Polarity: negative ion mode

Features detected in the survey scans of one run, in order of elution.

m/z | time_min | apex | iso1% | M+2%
422.926 | 74.93 | 2.1e3 | - | -
501.316 | 74.97 | 1.4e3 | - | -
701.157 | 75.00 | 3.7e3 | 25 | -
957.210 | 75.00 | 3.7e3 | 33 | -
700.967 | 75.07 | 1.4e3 | - | -
337.206 | 75.15 | 9.3e3 | - | -
160.957 | 75.15 | 8.2e3 | - | -
1021.222 | 75.15 | 3.2e3 | - | -
1218.849 | 75.15 | 1.3e3 | - | -
406.062 | 75.18 | 1.3e3 | - | -
765.171 | 75.21 | 5.3e3 | 35 | -
303.200 | 75.28 | 4.4e3 | - | -
651.414 | 75.35 | 3.7e3 | 35 | -
797.441 | 75.38 | 1.7e3 | - | -
829.183 | 75.45 | 5.3e3 | 24 | -
941.537 | 75.45 | 1.2e3 | - | -
1319.660 | 75.48 | 1.6e3 | - | -
528.903 | 75.48 | 1.6e3 | - | -
1321.659 | 75.48 | 1.3e3 | - | -
506.380 | 75.48 | 1.3e3 | - | -
162.954 | 75.51 | 5.9e3 | - | -
1149.251 | 75.51 | 1.3e3 | - | -
729.282 | 75.55 | 1.5e3 | - | -
765.558 | 75.55 | 1.4e3 | - | -
893.196 | 75.58 | 3.8e3 | - | -
504.311 | 75.61 | 4.3e3 | 30 | -
339.201 | 75.65 | 2.9e3 | - | -
741.350 | 75.65 | 1.6e3 | - | -
110.480 | 75.65 | 1.2e3 | - | -
819.367 | 75.68 | 3.6e3 | - | -
925.346 | 75.68 | 3.2e3 | - | -
927.344 | 75.68 | 1.9e3 | - | -
957.211 | 75.72 | 4.4e3 | 35 | -
633.323 | 75.72 | 1.9e3 | - | -
740.293 | 75.75 | 2.3e3 | - | -
596.282 | 75.78 | 2.4e3 | - | -
738.298 | 75.82 | 4.6e3 | - | -
700.309 | 75.82 | 2.2e3 | - | -
867.439 | 75.82 | 1.3e3 | 59 | -
653.305 | 75.85 | 2.3e3 | - | -
